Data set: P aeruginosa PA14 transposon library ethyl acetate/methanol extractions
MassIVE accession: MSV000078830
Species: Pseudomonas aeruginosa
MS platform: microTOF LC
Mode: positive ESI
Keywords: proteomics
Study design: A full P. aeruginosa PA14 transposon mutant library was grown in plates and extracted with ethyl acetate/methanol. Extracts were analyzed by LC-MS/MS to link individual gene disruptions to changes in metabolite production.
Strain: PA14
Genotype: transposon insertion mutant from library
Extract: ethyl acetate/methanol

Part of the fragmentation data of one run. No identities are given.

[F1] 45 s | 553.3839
110.079(10)
147.077(9)
211.145(12)
216.101(8)
217.133(8)
229.155(25)
230.114(9)
231.072(8)
244.131(100)
262.086(11)
308.226(8)
309.146(16)
428.180(8)
497.450(8)

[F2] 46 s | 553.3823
136.079(11)
183.149(12)
211.142(21)
212.165(10)
227.108(8)
228.117(9)
239.057(9)
244.132(100)
245.127(14)
275.134(9)
310.214(12)
327.221(9)
391.187(10)
487.197(9)

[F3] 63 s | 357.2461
70.071(12)
101.076(10)
115.090(9)
128.052(11)
147.077(22)
166.056(10)
173.053(9)
176.076(12)
183.158(9)
197.077(10)
227.114(14)
232.082(10)
244.131(100)
245.130(18)

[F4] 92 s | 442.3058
70.062(10)
147.083(8)
167.085(9)
185.170(14)
186.164(9)
213.099(14)
228.108(7)
230.117(100)
231.113(15)
233.071(11)
243.046(7)
290.875(7)
310.132(7)
329.185(8)

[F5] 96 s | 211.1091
98.023(7)
118.043(9)
138.132(6)
166.061(11)
168.069(100)
169.077(26)
179.075(5)
183.093(47)
184.098(7)
184.966(7)
196.065(64)
197.069(13)
198.085(5)
199.078(8)

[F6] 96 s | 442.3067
86.098(11)
87.106(7)
147.081(13)
173.129(14)
185.168(14)
198.117(8)
213.090(44)
230.118(100)
231.119(9)
233.072(8)
234.082(6)
244.134(11)
245.137(9)
281.162(6)

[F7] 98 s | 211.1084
154.071(5)
155.057(7)
168.072(100)
169.074(20)
179.066(6)
180.074(6)
181.075(7)
182.090(4)
183.095(50)
186.092(5)
192.072(5)
193.084(11)
196.068(56)
197.083(5)

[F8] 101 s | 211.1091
84.966(4)
114.092(3)
132.057(4)
133.063(4)
141.077(3)
155.065(4)
168.070(100)
169.076(17)
181.081(6)
182.083(11)
183.094(33)
184.094(6)
196.066(49)
197.068(12)

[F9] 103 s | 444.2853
86.098(5)
130.051(9)
147.080(31)
169.134(10)
173.131(25)
198.114(5)
201.125(9)
213.093(12)
227.108(11)
230.117(39)
231.122(7)
244.133(100)
245.130(14)
414.327(5)

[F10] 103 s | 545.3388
119.085(37)
182.068(11)
185.096(10)
195.075(9)
213.092(16)
215.144(100)
230.118(75)
231.125(12)
249.065(10)
254.110(12)
270.188(11)
316.194(23)
359.156(12)
482.581(11)

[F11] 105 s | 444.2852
70.070(8)
116.070(7)
130.056(10)
147.075(8)
153.072(7)
169.142(18)
173.132(20)
199.132(7)
227.106(25)
229.150(13)
230.111(17)
233.113(7)
244.133(100)
245.134(12)

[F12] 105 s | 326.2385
70.068(10)
98.068(11)
110.072(9)
122.065(12)
146.027(19)
148.027(10)
173.045(10)
180.057(17)
205.095(10)
211.164(11)
213.127(100)
215.138(10)
216.983(11)
266.158(10)

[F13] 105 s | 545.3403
119.087(19)
169.132(17)
195.081(20)
199.109(15)
213.090(19)
215.143(100)
230.115(95)
231.118(13)
232.121(16)
252.173(12)
269.127(16)
314.138(12)
316.194(58)
331.166(38)

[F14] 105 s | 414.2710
70.068(18)
137.033(10)
143.118(14)
147.080(36)
155.081(9)
183.124(11)
204.101(10)
213.121(36)
215.128(9)
226.120(9)
227.111(12)
244.134(100)
245.140(18)
412.150(15)

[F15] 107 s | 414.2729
70.071(4)
84.046(8)
130.056(10)
143.121(13)
147.079(27)
198.144(5)
213.124(21)
214.132(5)
217.133(4)
227.101(22)
244.131(100)
249.125(6)
272.171(4)
275.095(4)

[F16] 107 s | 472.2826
84.046(26)
180.118(50)
181.099(53)
183.118(29)
186.059(15)
208.112(100)
209.095(30)
229.120(21)
261.118(15)
338.143(24)
355.163(32)
358.153(14)
454.227(53)
455.229(25)

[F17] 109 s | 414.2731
70.070(7)
86.095(5)
130.052(9)
143.123(23)
147.080(41)
148.081(5)
172.154(6)
189.089(5)
213.126(21)
214.137(7)
227.106(15)
228.108(4)
244.134(100)
245.133(11)

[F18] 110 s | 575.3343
70.073(21)
99.067(16)
187.113(19)
216.104(22)
217.134(100)
226.118(35)
234.113(19)
245.130(27)
246.142(19)
305.168(24)
323.180(21)
331.169(79)
428.219(98)
429.230(25)

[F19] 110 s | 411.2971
84.081(11)
86.097(11)
116.078(33)
137.063(10)
143.121(20)
147.082(21)
154.107(12)
155.081(14)
158.095(18)
167.159(12)
213.127(100)
214.132(32)
244.133(49)
381.080(13)

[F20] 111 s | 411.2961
86.092(4)
98.061(7)
116.073(8)
171.149(10)
197.122(5)
199.137(5)
213.128(100)
214.124(12)
244.136(8)
253.095(10)
291.125(5)
333.094(5)
340.158(6)
380.259(4)

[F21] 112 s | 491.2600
70.069(11)
171.078(25)
181.071(13)
182.049(69)
217.143(11)
218.140(14)
227.106(17)
229.157(100)
244.133(20)
246.049(14)
246.132(13)
263.077(12)
264.072(10)
341.184(17)

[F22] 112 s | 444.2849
86.098(8)
96.083(7)
115.090(7)
130.059(8)
147.083(21)
173.131(24)
213.123(11)
227.106(12)
231.100(23)
244.133(100)
245.124(19)
263.110(8)
281.761(8)
293.195(9)

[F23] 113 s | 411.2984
70.071(4)
72.086(3)
116.074(13)
171.152(14)
199.149(5)
213.126(100)
214.132(18)
215.137(5)

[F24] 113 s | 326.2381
70.068(29)
116.071(30)
126.062(14)
137.011(9)
179.049(10)
183.155(25)
190.036(45)
213.128(100)
214.140(21)
215.149(17)
219.044(10)
227.021(13)
229.159(21)
274.152(17)

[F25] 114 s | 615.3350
129.106(12)
150.061(19)
205.100(7)
222.126(8)
227.108(6)
240.135(15)
247.115(100)
248.112(9)
249.110(6)
286.144(6)
351.166(13)
358.140(6)
369.180(22)
597.281(7)

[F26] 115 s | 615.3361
129.103(10)
150.062(9)
181.102(9)
209.097(9)
222.123(11)
229.151(6)
240.134(25)
247.115(100)
248.119(11)
249.112(9)
286.144(11)
351.165(14)
369.181(24)
370.183(6)

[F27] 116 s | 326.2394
70.069(21)
127.088(7)
146.038(9)
158.032(7)
167.159(7)
172.050(14)
190.037(10)
199.114(11)
213.126(100)
214.129(17)
215.138(25)
222.121(6)
231.054(6)
308.160(7)

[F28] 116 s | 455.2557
70.068(10)
84.046(21)
102.059(10)
118.091(9)
129.068(8)
167.093(11)
169.140(16)
195.075(17)
215.142(100)
241.082(11)
245.115(11)
292.126(9)
316.961(9)
382.200(9)

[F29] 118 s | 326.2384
70.069(14)
70.999(4)
86.101(10)
98.062(6)
116.074(21)
117.075(4)
146.034(6)
172.049(4)
183.157(7)
211.150(7)
213.127(100)
214.124(6)
215.139(4)
229.164(5)

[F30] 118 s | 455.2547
70.070(11)
84.045(8)
167.081(11)
169.138(7)
183.151(6)
185.165(4)
195.077(11)
213.092(9)
215.142(100)
216.147(13)
217.143(7)
245.120(10)
292.140(11)
325.035(5)

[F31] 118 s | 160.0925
77.044(18)
90.046(17)
91.053(26)
95.046(21)
96.052(16)
105.055(16)
117.062(100)
118.066(46)
131.071(30)
132.087(31)
133.071(12)
140.057(17)
144.053(27)
145.053(13)

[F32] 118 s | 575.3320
70.069(11)
136.065(13)
195.114(12)
213.132(12)
217.134(52)
226.120(27)
245.133(39)
279.104(12)
305.169(13)
314.138(15)
331.168(37)
344.167(12)
428.220(100)
429.219(18)

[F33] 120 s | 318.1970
84.082(28)
103.060(15)
120.083(26)
125.077(16)
130.073(20)
135.093(32)
153.102(46)
181.097(19)
217.134(28)
226.163(16)
227.124(44)
244.171(32)
255.111(21)
300.180(100)

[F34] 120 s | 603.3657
70.069(10)
147.082(12)
169.136(11)
197.134(12)
198.132(5)
227.107(14)
233.135(7)
244.135(100)
245.119(7)
246.135(5)
261.126(9)
360.197(6)
408.187(7)
504.246(8)

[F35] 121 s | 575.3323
120.086(24)
215.140(16)
217.134(60)
218.136(21)
226.120(40)
230.113(17)
231.117(28)
244.124(21)
245.129(66)
314.125(19)
331.165(50)
333.141(12)
428.220(100)
429.229(12)

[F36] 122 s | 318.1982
70.068(21)
84.084(14)
123.117(10)
125.075(26)
130.082(15)
147.116(9)
153.104(17)
181.103(44)
227.122(38)
228.126(12)
244.169(25)
255.117(21)
300.173(100)
301.175(18)

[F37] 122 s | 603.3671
136.078(3)
147.081(10)
169.138(15)
197.132(14)
227.106(5)
233.132(6)
244.134(100)
245.134(9)
261.123(4)
360.187(3)
407.193(8)
504.258(7)

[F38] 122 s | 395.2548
70.068(16)
110.076(34)
155.096(37)
211.146(16)
217.125(31)
220.121(12)
245.125(21)
249.104(31)
266.128(100)
296.159(13)
300.145(13)
334.189(12)
346.172(15)
363.181(12)

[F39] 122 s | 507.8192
70.070(11)
184.152(13)
191.086(15)
209.100(14)
217.120(100)
266.131(26)
314.179(44)
329.191(14)
342.186(17)
345.164(17)
346.159(24)
363.172(27)
473.235(14)
474.213(17)

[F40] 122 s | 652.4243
181.103(5)
208.112(10)
217.120(26)
226.121(8)
276.172(13)
314.175(100)
315.178(10)
316.177(7)
321.197(10)
322.179(20)
339.209(22)
436.257(5)
634.354(18)
635.362(6)

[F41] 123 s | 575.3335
215.136(18)
216.142(21)
217.134(100)
218.130(20)
226.119(26)
229.149(17)
230.117(41)
231.106(19)
244.135(28)
245.134(40)
331.172(40)
332.170(20)
428.217(50)
429.217(22)

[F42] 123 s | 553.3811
120.080(9)
130.050(6)
147.074(8)
169.137(6)
183.153(12)
195.069(6)
211.148(28)
212.106(13)
229.154(10)
244.133(100)
245.137(13)
295.130(8)
327.162(7)
414.483(8)

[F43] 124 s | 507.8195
155.096(20)
183.149(14)
199.117(13)
208.112(19)
217.122(100)
235.124(17)
237.122(14)
266.125(34)
314.176(86)
328.183(14)
345.170(16)
346.156(17)
363.183(27)
474.218(14)

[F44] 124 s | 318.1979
84.083(13)
99.061(10)
125.075(21)
147.115(23)
153.106(25)
173.095(9)
181.097(9)
203.122(9)
226.161(9)
227.121(28)
244.170(30)
255.118(15)
256.122(14)
300.176(100)

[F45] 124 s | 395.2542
70.068(25)
110.077(87)
143.083(12)
155.095(56)
199.099(14)
211.149(13)
216.130(13)
217.119(43)
249.100(49)
266.126(100)
314.175(14)
345.166(18)
346.151(17)
363.185(17)

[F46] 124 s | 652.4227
180.116(9)
208.111(22)
211.148(10)
217.124(30)
276.175(6)
296.167(6)
314.175(100)
315.180(16)
321.196(8)
322.183(20)
339.205(27)
340.218(5)
391.237(6)
634.357(12)

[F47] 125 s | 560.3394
86.098(3)
140.072(4)
159.082(3)
186.075(4)
203.107(26)
204.110(4)
217.122(100)
218.122(11)
231.102(58)
232.105(4)
330.204(8)

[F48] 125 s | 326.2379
70.068(13)
84.047(10)
86.096(15)
146.034(14)
169.146(9)
172.046(22)
183.151(25)
190.034(32)
208.118(19)
213.123(20)
215.144(30)
229.157(100)
276.180(18)
322.171(22)

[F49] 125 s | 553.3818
125.072(7)
147.078(12)
184.120(6)
196.070(5)
197.130(7)
211.148(26)
212.113(23)
227.112(4)
229.152(9)
244.134(100)
245.128(13)
294.868(5)
310.212(7)
327.171(12)

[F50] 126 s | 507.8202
70.068(30)
110.073(33)
155.097(37)
191.083(46)
217.121(100)
237.121(40)
266.130(46)
272.140(24)
314.174(89)
345.169(24)
346.157(32)
363.183(38)
473.227(19)
474.213(43)

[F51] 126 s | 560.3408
86.098(5)
159.079(4)
185.099(4)
203.106(32)
204.104(4)
217.120(100)
218.124(11)
231.100(55)
232.104(6)
244.162(5)
245.120(7)
328.173(4)
330.211(4)
528.182(3)

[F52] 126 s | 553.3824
147.079(5)
183.155(12)
197.129(3)
211.145(15)
212.109(8)
227.100(3)
244.132(100)
245.135(7)
310.214(3)
327.168(4)

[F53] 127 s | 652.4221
86.098(6)
98.061(8)
199.106(9)
208.118(15)
213.130(7)
217.124(33)
226.124(8)
296.161(10)
314.176(100)
315.174(12)
321.195(12)
322.182(13)
339.210(24)
634.353(11)

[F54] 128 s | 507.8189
191.086(31)
208.113(29)
213.122(38)
217.121(96)
235.125(27)
266.128(58)
314.176(100)
345.169(45)
346.161(41)
363.182(43)
391.198(24)
446.212(28)
473.224(33)
474.207(67)

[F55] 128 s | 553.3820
70.067(5)
147.082(12)
169.139(3)
183.150(10)
211.149(16)
212.150(4)
227.102(6)
229.154(3)
244.134(100)
245.135(9)
343.202(3)

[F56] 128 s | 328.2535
70.075(11)
98.061(6)
127.023(6)
169.134(13)
180.117(10)
181.094(9)
183.152(7)
209.085(8)
211.146(9)
215.143(100)
216.141(15)
229.156(53)
230.167(10)
233.100(6)

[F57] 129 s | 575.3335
120.088(25)
195.114(17)
216.101(25)
217.135(100)
218.132(14)
234.113(12)
245.131(29)
323.182(13)
331.166(62)
332.176(12)
350.202(13)
428.220(56)
429.220(27)
530.291(12)

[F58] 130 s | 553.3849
147.081(19)
169.136(3)
183.154(13)
197.132(4)
211.149(29)
227.108(9)
244.136(100)
245.137(14)
310.217(5)

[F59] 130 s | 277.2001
70.071(14)
84.048(34)
86.099(16)
98.064(24)
130.051(21)
147.077(20)
169.137(51)
183.154(100)
184.156(11)
197.133(23)
211.146(82)
212.154(13)
227.104(18)
244.133(24)

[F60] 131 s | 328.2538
86.102(4)
146.026(5)
169.136(19)
183.153(20)
191.040(5)
198.127(5)
215.143(100)
216.144(14)
225.144(5)
227.093(5)
228.071(4)
229.161(21)
240.144(5)
276.188(4)

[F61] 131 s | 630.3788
129.110(5)
147.080(10)
211.137(4)
227.100(9)
240.138(8)
241.142(4)
244.133(100)
245.136(9)
246.134(6)
302.137(5)
314.177(4)
369.207(5)
387.205(9)
391.203(9)

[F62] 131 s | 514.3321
70.069(23)
155.085(40)
159.077(18)
169.135(20)
187.076(26)
197.132(37)
243.139(48)
261.148(15)
284.131(100)
302.140(27)
383.204(16)
397.216(16)
415.221(93)
416.225(32)

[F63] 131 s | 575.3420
120.088(23)
208.105(11)
217.133(52)
218.143(17)
226.120(19)
234.112(12)
244.135(28)
245.131(31)
246.132(14)
331.167(83)
428.217(100)
429.215(25)
447.278(15)
530.290(33)

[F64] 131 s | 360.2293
80.018(7)
84.084(9)
105.056(9)
159.076(7)
181.096(12)
203.038(7)
217.138(9)
229.157(100)
230.158(16)
244.181(7)
247.114(17)
260.121(8)
263.142(8)
264.073(7)

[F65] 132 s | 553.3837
147.080(9)
169.138(3)
183.152(12)
211.149(19)
227.104(6)
229.160(5)
244.133(100)
245.135(8)
343.199(5)

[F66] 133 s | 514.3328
155.087(28)
159.080(13)
169.136(16)
187.074(18)
197.132(20)
243.138(51)
256.134(16)
261.152(22)
284.129(81)
285.127(11)
318.174(13)
383.199(14)
415.222(100)
416.223(19)

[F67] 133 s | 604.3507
136.078(25)
169.139(37)
197.132(41)
227.108(67)
229.125(15)
233.133(61)
245.117(14)
261.128(67)
326.175(100)
360.198(37)
441.237(37)
461.246(12)
489.236(55)
490.246(11)

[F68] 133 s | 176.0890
77.041(4)
92.057(4)
103.047(5)
104.056(5)
117.062(4)
120.050(22)
130.070(21)
133.056(6)
134.062(4)
158.065(16)
159.072(100)
160.075(22)
162.059(5)
174.104(5)

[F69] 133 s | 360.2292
70.069(16)
86.098(6)
88.043(6)
104.050(5)
110.073(5)
116.074(6)
181.092(6)
197.141(5)
214.134(5)
217.126(5)
229.162(100)
230.162(12)
247.119(17)
263.085(6)

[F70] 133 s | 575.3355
120.083(17)
198.126(15)
211.148(19)
216.103(20)
217.137(79)
218.143(18)
226.124(44)
234.114(14)
245.134(54)
324.173(15)
331.167(79)
332.165(13)
428.218(100)
429.220(28)

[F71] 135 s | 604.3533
116.076(19)
136.080(36)
169.137(65)
197.133(46)
227.105(57)
233.132(73)
234.135(14)
261.128(82)
262.134(14)
326.173(100)
360.196(26)
441.237(19)
461.244(21)
489.238(56)

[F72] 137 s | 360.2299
70.071(7)
104.057(11)
181.098(3)
183.154(4)
201.110(4)
229.159(100)
230.161(13)

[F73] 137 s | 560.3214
70.069(4)
120.086(6)
141.106(13)
169.100(32)
217.136(9)
245.117(100)
246.120(11)
298.152(3)
316.170(5)
392.184(12)
413.229(3)

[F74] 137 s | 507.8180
70.064(22)
110.073(21)
181.103(21)
217.120(100)
229.132(18)
237.120(20)
246.128(39)
266.129(33)
314.181(67)
328.192(18)
346.156(21)
363.178(37)
473.219(22)
492.235(27)

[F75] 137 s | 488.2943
120.087(36)
147.078(21)
183.150(19)
195.114(16)
215.138(12)
217.139(62)
233.129(17)
244.134(100)
245.128(68)
324.159(16)
341.185(99)
342.190(16)
376.190(12)
392.173(13)

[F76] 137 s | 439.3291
70.071(12)
86.101(12)
116.077(30)
126.057(11)
147.122(13)
183.152(90)
211.145(100)
213.120(26)
229.157(73)
231.103(11)
256.134(16)
302.790(13)
326.208(96)
387.654(11)

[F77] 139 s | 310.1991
70.068(63)
84.082(27)
104.055(14)
120.085(35)
130.092(25)
147.116(77)
209.135(11)
217.136(53)
226.157(43)
227.144(23)
228.109(9)
244.170(100)
245.162(17)
300.174(15)

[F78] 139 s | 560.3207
70.070(5)
120.087(10)
141.108(10)
169.102(28)
217.138(6)
245.119(100)
246.122(10)
247.120(4)
298.157(5)
316.168(8)
392.190(4)

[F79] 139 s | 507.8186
110.075(38)
181.105(22)
191.085(46)
208.112(25)
209.097(25)
217.121(100)
235.121(24)
246.131(27)
266.125(34)
314.173(77)
329.695(24)
346.161(25)
363.187(44)
474.221(35)

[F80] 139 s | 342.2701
86.098(12)
207.164(4)
211.155(5)
221.173(4)
229.158(100)
230.161(11)
246.117(6)
256.116(5)
268.118(6)
274.121(4)
275.135(4)
283.734(5)
317.166(4)
322.192(4)

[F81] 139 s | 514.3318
142.056(4)
159.080(9)
169.138(4)
183.152(4)
187.079(13)
197.134(3)
229.159(100)
230.158(15)
258.146(3)
284.134(5)
415.223(4)

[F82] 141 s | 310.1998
70.069(51)
84.084(25)
104.057(11)
120.087(48)
126.062(9)
129.107(19)
130.091(24)
147.115(66)
217.137(67)
226.156(33)
227.141(12)
244.170(100)
245.163(16)
300.179(17)

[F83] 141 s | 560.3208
120.086(4)
141.105(19)
169.101(35)
217.137(8)
245.117(100)
246.121(15)
298.160(3)
316.164(6)
360.194(5)
392.182(7)
489.227(3)

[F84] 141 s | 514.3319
155.093(9)
159.080(13)
187.069(8)
198.135(9)
229.160(100)
230.159(13)
241.113(7)
249.105(8)
259.832(7)
284.146(8)
287.136(7)
320.119(7)
380.980(7)
382.151(7)

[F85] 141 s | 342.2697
70.068(7)
84.046(7)
84.087(9)
86.097(7)
155.117(7)
183.158(16)
184.160(6)
202.121(8)
220.055(7)
229.159(100)
230.160(30)
241.072(7)
259.832(8)
299.130(7)

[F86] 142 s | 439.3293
70.073(15)
86.100(16)
116.074(12)
163.129(10)
183.150(35)
203.100(9)
205.131(10)
211.148(100)
213.132(14)
229.156(73)
326.210(65)
327.213(21)
374.106(10)
375.155(9)

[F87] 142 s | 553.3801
183.150(19)
211.147(36)
212.110(25)
229.157(100)
230.155(15)
239.139(9)
244.137(14)
267.137(10)
309.153(17)
325.192(27)
326.194(22)
343.212(12)
423.228(13)
440.257(15)

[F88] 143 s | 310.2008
70.069(35)
84.085(11)
104.056(14)
115.090(9)
120.083(30)
129.105(9)
130.090(23)
147.117(37)
217.137(52)
226.160(20)
244.169(100)
245.160(9)
255.117(8)
300.173(22)

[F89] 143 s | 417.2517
70.071(14)
116.075(12)
120.086(24)
127.089(58)
155.085(100)
156.085(17)
212.147(8)
217.137(22)
229.159(9)
263.143(17)
274.154(11)
284.142(9)
302.154(11)
404.089(7)

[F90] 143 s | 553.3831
183.152(17)
184.115(8)
195.083(12)
211.146(11)
212.107(53)
229.156(100)
230.161(16)
239.143(11)
267.141(9)
308.176(8)
309.152(19)
325.189(25)
326.188(11)
440.254(25)

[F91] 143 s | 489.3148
86.098(14)
116.076(11)
136.080(38)
183.152(58)
201.130(10)
211.149(63)
233.132(100)
234.134(15)
261.128(47)
262.132(9)
263.137(8)
279.139(19)
374.208(12)
376.189(17)
